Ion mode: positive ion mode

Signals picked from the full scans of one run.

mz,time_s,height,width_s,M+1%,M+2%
158.961,15,7.9e1,21,-,-
158.962,29,7.0e1,14,-,-
141.960,38,1.4e2,8,-,-
111.012,42,2.6e2,5,-,-
413.850,42,1.1e2,3,-,-
128.023,42,1.1e2,5,-,-
225.982,42,1.1e2,4,-,-
112.971,42,1.0e2,4,-,-
231.916,42,1.0e2,4,-,-
670.787,42,8.3e1,4,-,-
201.968,42,7.2e1,3,-,-
384.903,42,7.1e1,2,-,-
110.004,43,7.5e2,3,-,-
223.981,43,3.3e2,4,-,-
182.958,43,2.7e2,4,-,-
213.910,43,2.4e2,4,-,-
200.966,43,2.1e2,3,-,-
254.932,43,1.9e2,4,-,-
224.985,43,1.2e2,3,-,-
268.935,43,1.0e2,3,-,-
184.957,43,1.0e2,3,-,-
669.775,43,9.1e1,4,-,-
183.961,43,8.8e1,4,-,-
382.905,43,8.5e1,3,-,-
299.883,43,8.4e1,4,-,-
202.967,43,8.0e1,3,-,-
638.831,43,8.0e1,3,-,-
639.828,43,7.9e1,3,-,-
671.777,43,6.8e1,3,-,-
255.931,43,6.2e1,4,-,-
140.961,43,2.7e2,5,-,-
114.992,43,1.4e2,4,-,-
151.036,43,9.3e1,4,-,-
112.009,44,2.6e2,5,-,-
214.910,44,7.0e1,5,-,-
510.748,46,2.3e2,3,-,-
778.578,46,1.7e2,4,-,-
678.651,46,1.4e2,3,-,-
780.573,46,1.3e2,4,-,-
1030.438,46,1.1e2,3,-,-
